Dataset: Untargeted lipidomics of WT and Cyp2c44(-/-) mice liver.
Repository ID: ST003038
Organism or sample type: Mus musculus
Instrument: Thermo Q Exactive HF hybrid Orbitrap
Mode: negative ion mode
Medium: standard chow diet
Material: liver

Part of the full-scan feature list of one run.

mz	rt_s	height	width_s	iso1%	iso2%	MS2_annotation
347.1355	89	3.0e6	8	16	-	C15H23O9-
271.1190	89	2.7e6	10	14	-
315.1459	89	2.4e6	11	19	-
343.1405	89	2.3e6	10	19	-
301.1300	89	1.8e6	11	-	-
201.0771	89	1.8e6	11	-	-	C9H13O5-
333.1563	89	1.8e6	11	-	-
227.0928	89	1.7e6	11	-	-	C11H15O5-
387.2033	89	1.7e6	15	18	-
315.1096	89	1.6e6	10	-	-
361.1514	90	4.2e6	12	17	-
359.1720	90	3.3e6	10	20	-
375.1668	90	3.3e6	11	20	-
417.1776	90	3.2e6	11	22	-
317.1611	90	3.2e6	10	21	-
514.2850	90	2.9e6	7	31	-
373.1511	90	2.9e6	10	17	-
345.1562	90	2.9e6	14	17	-	C16H25O8-
431.1929	90	2.7e6	14	22	-	C20H31O10-
319.1405	90	2.5e6	10	16	-
375.2031	90	2.5e6	10	21	-
389.1827	90	2.5e6	15	23	-	C18H29O9-
403.1618	90	2.2e6	11	20	-
391.1984	90	2.2e6	11	20	-
373.1875	90	2.2e6	15	18	-
273.1346	90	2.2e6	15	16	-	C13H21O6-
433.2087	90	2.1e6	15	21	-
387.1670	90	2.1e6	12	22	-
289.1298	90	2.1e6	11	16	-	C13H21O7-
241.1085	90	2.1e6	14	15	-
401.1825	90	2.0e6	14	19	-
417.2139	90	2.0e6	15	23	-
313.1303	90	2.0e6	11	16	-
357.1564	90	2.0e6	14	18	-
347.1719	90	1.9e6	12	19	-
445.2088	90	1.8e6	18	25	-
359.1358	90	1.8e6	11	17	-
405.1779	90	1.7e6	12	22	-
461.2039	90	1.7e6	12	24	-	C21H33O11-
447.1882	90	1.7e6	12	19	-
391.1625	90	1.7e6	12	21	-
361.1876	90	1.6e6	12	19	-
283.1192	92	3.3e6	11	14	-	C14H19O6-
403.1980	92	3.2e6	12	18	-
475.2191	92	2.1e6	15	25	-	C22H35O11-
215.0926	92	1.9e6	10	-	-	C10H15O5-
435.1882	92	1.9e6	13	24	-	C19H31O11-
415.1983	92	1.7e6	15	25	-
489.2349	92	1.5e6	15	28	-	C23H37O11-
213.1135	93	2.0e7	7	12	-	C11H17O4-
459.2245	93	1.8e6	17	27	-	C22H35O10-
461.2404	93	1.6e6	23	24	-
299.1144	95	2.4e6	12	17	-	C14H19O7-
419.1933	97	3.2e6	13	21	-
447.2245	98	2.2e6	16	24	-
477.2349	98	2.0e6	16	25	-	C22H37O11-
431.2293	98	1.6e6	18	25	-
533.3136	99	5.3e6	6	34	10
275.1141	99	2.3e6	6	-	-
201.1136	99	1.9e6	6	-	-	C10H17O4-
329.2344	104	2.5e6	5	-	-
391.2135	104	2.5e6	5	25	-
391.1627	105	2.4e6	6	-	-
259.1190	105	2.0e6	5	-	-	C12H19O6-
498.2909	106	2.4e6	5	31	-
533.3135	109	5.0e6	5	32	-
453.2868	110	6.0e6	5	28	-
221.0823	110	1.8e6	5	-	-
329.2345	111	2.3e6	10	-	-
451.2713	116	2.2e6	5	-	-	C25H39O7-
377.2344	121	2.1e6	6	24	-
293.1768	122	2.6e6	5	19	-
453.2869	122	2.3e6	5	-	-
499.3085	122	1.7e6	5	-	-
255.8230	130	2.2e6	11	-	-
257.8199	130	2.1e6	13	-	-
239.1295	143	2.9e6	13	15	-	C13H19O4-
313.2396	159	2.0e6	26	20	2	FA 18:1;O2, C18H34O4 [M-H]-
361.2396	166	2.4e6	15	24	-	FA 22:5;O2, C22H34O4 [M-H]-
265.1483	171	1.9e6	11	13	5	C12H26O4S [M-H]-
586.3155	197	2.7e6	9	33	7	LPC 20:5, C28H48NO7P [M+HCOO]-
568.2685	198	2.1e6	10	31	7	C28H43NO9P-
295.2288	201	1.9e6	11	19	2	C18H31O3-
498.2636	204	2.7e6	9	28	5	LPE 20:5, C25H42NO7P [M-H]-
619.2892	207	3.0e6	8	33	8	LPI 20:4, C29H49O12P [M-H]-
317.2129	210	4.5e6	10	21	3
315.2550	210	3.1e6	9	20	2
343.2286	220	1.5e7	10	24	3
383.2811	221	1.7e6	13	24	2	C22H39O5-
295.2285	228	2.2e7	13	20	2	C18H31O3-
341.2130	228	1.9e6	7	25	-
432.2217	229	3.7e6	7	26	3	C24H34NO4S-
538.3156	229	1.6e6	7	30	6
343.2283	233	1.5e7	18	24	3
319.2283	235	8.2e6	8	22	3	C20H31O3-
293.2128	235	2.9e6	13	21	-
311.2235	235	2.7e6	13	20	-	C18H31O4-
612.3303	238	1.1e8	7	34	7	LPC 22:6, C30H50NO7P [M+HCOO]-
1179.6638	238	3.2e6	6	66	27
386.2376	243	4.5e6	7	23	4
